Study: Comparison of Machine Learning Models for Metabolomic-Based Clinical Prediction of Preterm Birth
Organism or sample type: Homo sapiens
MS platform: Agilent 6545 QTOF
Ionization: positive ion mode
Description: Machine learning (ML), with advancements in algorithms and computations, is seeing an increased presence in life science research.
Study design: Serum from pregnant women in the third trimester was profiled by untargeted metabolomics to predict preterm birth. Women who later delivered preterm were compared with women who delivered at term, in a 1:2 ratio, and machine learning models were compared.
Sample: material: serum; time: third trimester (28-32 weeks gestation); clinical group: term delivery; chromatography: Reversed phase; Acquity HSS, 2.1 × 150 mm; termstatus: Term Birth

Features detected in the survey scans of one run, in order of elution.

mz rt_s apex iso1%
116.070 177 1.7e3 -
107.541 177 8.7e2 -
87.028 177 7.8e2 -
133.051 178 6.7e2 -
279.074 178 4.1e3 10
117.039 178 3.7e3 -
188.032 178 1.4e3 -
233.077 178 9.1e2 -
155.068 178 7.3e2 -
128.951 178 1.1e3 -
220.117 179 1.1e3 -
264.614 179 6.4e2 -
138.053 179 3.5e3 -
181.047 179 3.3e3 11
125.107 179 2.0e3 -
212.149 179 5.8e2 -
108.080 179 7.1e2 -
242.100 180 1.3e3 -
206.139 180 1.7e3 -
138.091 180 1.2e3 -
379.711 180 1.0e3 52
273.094 180 9.0e2 -
395.177 181 7.3e2 -
178.122 181 7.0e2 -
245.099 181 2.2e3 -
231.084 181 2.2e3 -
437.311 181 1.1e3 -
121.521 181 1.1e3 -
207.024 181 1.3e3 -
249.064 181 8.5e2 -
251.088 181 6.1e2 -
104.008 181 6.0e2 -
180.063 182 1.2e3 -
214.143 182 9.5e2 -
128.070 182 6.2e2 -
286.164 182 5.4e2 -
61.007 182 2.1e3 -
147.031 182 1.2e3 -
305.120 182 1.0e3 -
111.044 182 7.0e2 -
226.105 182 1.7e3 -
289.125 182 7.7e2 -
146.118 182 6.5e2 -
173.078 183 3.9e3 -
211.144 183 1.6e3 -
84.959 183 2.0e3 -
231.120 183 2.5e3 -
158.002 183 1.0e3 -
110.060 183 1.0e3 -
167.068 184 1.5e3 -
192.063 184 1.1e3 -
238.107 184 6.9e2 -
140.068 184 3.8e3 -
257.099 184 1.9e3 15
95.086 184 8.5e2 -
254.100 184 5.7e2 -
257.149 185 1.6e3 -
156.037 185 8.1e2 -
254.136 185 7.4e2 -
192.100 185 5.7e2 -
271.041 185 2.7e3 -
229.068 185 2.5e3 -
215.089 185 1.5e3 -
279.131 185 1.4e3 -
190.047 185 1.4e3 -
176.073 185 1.4e3 -
233.070 185 1.1e3 -
110.012 185 1.1e3 -
293.147 185 8.8e2 -
337.172 185 8.2e2 -
113.096 185 7.4e2 -
339.027 185 6.2e2 -
247.049 185 5.6e2 -
239.089 185 3.3e3 12
432.224 185 2.1e3 -
151.040 185 1.6e3 -
130.527 185 1.6e3 -
207.060 185 9.8e2 -
195.063 185 8.3e2 -
163.034 185 6.2e2 -
230.040 185 5.7e2 -
201.073 186 2.4e3 -
144.102 186 7.8e2 -
235.080 186 5.5e2 -
166.085 186 4.3e3 7
279.170 186 1.4e3 -
169.097 186 1.1e3 -
244.190 187 5.7e2 -
263.080 188 1.0e3 -
109.042 188 5.6e2 -
155.067 188 5.3e2 -
87.028 189 1.6e3 -
124.076 189 8.7e2 -
170.996 189 5.9e2 -
159.065 189 5.6e2 -
319.162 190 3.2e3 -
107.541 190 2.0e3 -
133.051 190 1.2e3 -
224.090 190 1.5e3 -
225.122 190 1.0e3 -
205.045 190 8.9e2 -
97.065 190 8.5e2 -
471.230 190 6.6e2 -
156.102 191 7.4e2 -
329.204 191 7.3e2 -
144.081 191 5.8e2 -
207.024 191 2.4e3 -
149.057 191 9.3e2 -
242.101 191 5.9e2 -
213.073 192 2.3e3 -
152.107 192 7.6e2 -
193.084 192 2.8e3 -
100.112 192 8.0e2 -
258.206 193 4.0e3 15
146.118 193 1.1e3 -
176.128 193 6.8e2 -
277.123 193 5.8e2 -
185.128 193 1.5e3 -
239.031 193 5.5e2 -
201.074 193 2.1e3 -
243.183 193 6.5e2 -
168.101 193 6.4e2 -
380.253 194 5.8e2 -
96.960 194 5.7e2 -
320.165 194 5.6e2 -
88.509 194 5.6e2 -
208.095 194 2.4e3 -
247.124 194 5.7e2 -
269.149 194 7.5e2 -
111.526 194 5.4e2 -
214.143 195 2.2e3 16
143.070 195 2.8e3 -
165.052 195 1.1e3 -
222.147 195 6.6e2 -
268.116 195 3.0e3 -
159.065 195 8.1e2 -
113.060 195 6.7e2 -
165.112 196 2.1e3 -
237.084 196 1.1e3 -
175.034 196 2.1e3 -
102.033 196 6.3e2 -
128.528 196 5.4e2 -
140.143 196 4.4e3 11
140.107 196 2.7e3 -
276.143 196 1.8e3 -
283.165 196 1.3e3 -
220.146 196 1.1e3 -
153.052 196 9.0e2 -
335.157 196 8.8e2 -
249.064 196 7.9e2 -
105.526 196 6.8e2 -
404.215 197 4.3e3 17
221.091 197 8.9e2 -
231.054 197 8.1e2 -
196.095 197 1.1e3 -
189.074 197 1.1e3 -
164.068 197 7.3e2 -
129.091 197 5.9e2 -
185.115 197 1.8e3 -
113.541 197 8.3e2 -
139.052 197 5.4e2 -
309.180 198 1.5e3 18
111.080 198 1.3e3 -
276.180 198 9.7e2 -
258.170 199 3.6e3 13
209.078 199 2.4e3 -
250.105 199 1.4e3 -
222.112 199 1.2e3 -
194.079 199 9.9e2 -
243.119 199 9.4e2 -
191.092 199 2.8e3 23
152.107 199 1.0e3 -
243.083 199 2.9e3 -
187.077 199 8.4e2 -
91.504 199 5.6e2 -
225.073 200 2.1e3 14
195.074 200 1.0e3 -
287.109 200 1.1e3 -
265.115 200 1.0e3 -
351.151 200 1.0e3 -
255.084 200 5.3e2 -
199.058 200 4.4e3 7
277.116 200 9.6e2 -
542.293 201 2.6e3 26
57.069 201 1.8e3 -
357.089 201 1.5e3 -
115.076 201 1.2e3 -
124.007 201 1.1e3 -
329.089 201 9.9e2 -
219.017 201 7.7e2 -
124.991 201 7.5e2 -
491.179 201 7.1e2 -
264.038 201 6.2e2 -
99.080 201 5.9e2 -
183.033 201 5.7e2 -
209.024 201 5.6e2 -
145.086 202 4.0e3 8
173.065 202 3.0e3 18
391.130 202 2.1e3 -
167.068 202 2.0e3 -
228.123 202 1.9e3 14
525.220 202 1.8e3 21
124.042 202 1.5e3 -
263.114 202 1.4e3 -
164.060 202 1.2e3 -
103.528 202 1.1e3 -
110.012 202 1.1e3 -
254.108 202 1.1e3 -
245.101 202 1.0e3 -
547.202 202 9.9e2 -
345.121 202 9.3e2 -
105.015 202 7.9e2 -
210.083 202 6.6e2 -
553.218 202 6.4e2 -
263.021 202 6.4e2 -
138.044 202 5.4e2 -
367.149 202 3.9e3 15
167.997 202 2.8e3 -
109.064 202 2.5e3 -
293.090 202 1.2e3 -
242.070 202 1.2e3 -
98.976 202 9.8e2 -
569.184 202 9.2e2 -
129.038 202 9.0e2 -
385.114 202 8.7e2 -
349.139 202 8.1e2 -
201.044 202 7.9e2 -
275.082 202 7.5e2 -
114.969 202 6.8e2 -
133.048 202 6.8e2 -
282.131 202 6.5e2 -
229.038 202 5.6e2 -
269.030 202 6.0e2 -
89.530 202 5.7e2 -
184.097 203 2.2e3 -
171.099 203 1.4e3 -
121.539 203 7.8e2 -
408.159 203 6.1e2 -
367.183 203 2.6e3 19
225.109 203 2.4e3 -
432.209 203 2.0e3 22
202.047 203 1.8e3 -
334.173 203 1.2e3 -
485.357 203 3.5e3 30
202.108 203 1.5e3 -
425.188 203 1.5e3 -
521.333 203 6.1e2 -
321.142 204 2.9e3 17
211.144 204 2.5e3 12
395.177 204 1.7e3 20
163.034 204 6.7e2 -
178.084 204 2.4e3 -
255.120 204 1.5e3 -
299.159 204 9.7e2 -
225.122 204 2.5e3 -
267.170 204 8.9e2 -
102.091 204 8.3e2 -
316.162 204 5.8e2 -
139.051 205 1.4e3 -
256.174 205 1.0e3 -
323.100 205 9.3e2 -
239.148 205 3.9e3 10
120.081 205 1.4e3 -
294.134 205 1.2e3 -
203.029 205 6.2e2 -
202.086 205 6.1e2 -
156.102 205 5.5e2 -
130.028 205 8.5e2 -
277.114 205 7.1e2 -
166.085 206 3.0e3 -
223.144 206 2.1e3 -
219.054 206 1.3e3 -
259.048 206 1.3e3 -
73.065 206 8.1e2 -
87.028 206 7.6e2 -
301.151 206 7.1e2 -
89.060 206 6.1e2 -
205.044 206 2.5e3 -
569.291 206 1.3e3 29
228.092 206 7.3e2 -
307.113 206 7.0e2 -
107.541 206 5.4e2 -
167.001 206 4.5e3 -
104.517 206 1.4e3 -
144.102 206 1.1e3 -
548.379 206 5.7e2 -
241.155 207 1.0e3 -
208.028 207 9.7e2 -
346.173 207 6.6e2 -
148.028 207 5.3e2 -
117.102 207 3.5e3 -
151.038 207 1.0e3 -
152.082 207 9.9e2 -
139.084 207 8.1e2 -
180.064 207 7.9e2 -
693.366 207 7.1e2 -
371.090 207 6.2e2 -
203.054 207 1.9e3 -
267.131 207 6.4e2 -
478.251 208 2.8e3 -
441.331 208 2.2e3 21
406.194 208 7.9e2 -
142.539 208 6.0e2 -
462.220 208 5.3e2 -
390.199 208 4.1e3 18
130.065 208 3.0e3 -
275.109 208 2.9e3 -
257.099 208 2.4e3 13
379.183 208 1.6e3 -
117.057 208 1.4e3 -
289.049 208 9.9e2 -
250.105 208 5.4e2 -
143.072 208 2.6e3 -
249.061 208 2.2e3 15
142.065 208 1.7e3 -
160.076 208 1.5e3 -
115.054 208 1.0e3 -
91.054 208 8.2e2 -
431.167 208 6.7e2 -
420.209 208 6.6e2 -
335.091 208 5.5e2 -
394.233 209 3.8e3 23
302.147 209 1.8e3 -
270.095 209 9.6e2 -
256.116 209 7.8e2 -
447.133 209 6.7e2 -
635.324 209 5.7e2 -
431.225 209 2.4e3 -
229.104 209 3.7e3 13
301.125 209 2.6e3 -
515.282 209 1.4e3 -
235.105 210 1.3e3 -
200.090 210 1.9e3 -
217.068 210 1.6e3 -
237.109 210 1.7e3 -
297.093 210 6.3e2 -
464.235 211 1.5e3 24
269.099 211 9.6e2 -
289.125 211 1.4e3 -
321.150 211 8.0e2 -
299.111 211 7.9e2 -
161.065 211 7.6e2 -
185.115 211 2.3e3 -
279.170 211 1.3e3 -
172.052 211 9.7e2 -
197.128 211 9.1e2 -
177.051 211 7.7e2 -
236.128 212 3.8e3 18
193.084 212 2.3e3 -
240.122 212 8.5e2 -
543.291 212 6.9e2 -
309.180 212 6.3e2 -
96.081 212 6.2e2 -
445.241 212 4.0e3 21
173.107 212 2.4e3 15
189.123 212 1.1e3 -
284.161 212 6.6e2 -
281.113 212 6.2e2 -
192.063 212 5.7e2 -
506.246 213 4.5e3 20
199.157 213 4.0e3 23
167.067 213 1.1e3 -
115.076 213 9.2e2 -
397.305 213 6.0e2 -
167.031 213 5.7e2 -
102.091 213 1.6e3 -
253.154 213 9.0e2 -
283.165 213 8.3e2 -
335.157 213 8.1e2 -
263.085 213 6.2e2 -
258.108 213 5.8e2 -
405.217 213 5.3e2 -
127.039 213 5.3e2 -
144.174 213 3.7e3 10
189.014 213 1.8e3 -
337.172 213 1.5e3 19
238.107 213 9.8e2 -
242.138 213 9.1e2 -
319.076 213 7.1e2 -
341.058 214 1.1e3 -
85.012 214 7.7e2 -
56.964 214 7.0e2 -
291.133 214 5.9e2 -
215.023 214 1.2e3 -
138.091 214 1.1e3 -
131.069 214 1.1e3 -
260.011 214 9.5e2 -
196.067 214 8.1e2 -
187.028 214 5.8e2 -
261.124 215 3.9e3 13
215.075 215 3.5e3 24
261.143 215 2.6e3 15
321.062 215 2.3e3 -
96.520 215 2.2e3 -
457.140 215 1.9e3 -
473.106 215 1.7e3 -
391.127 215 1.6e3 -
315.052 215 1.4e3 -
429.142 215 1.4e3 -
193.045 215 1.4e3 -
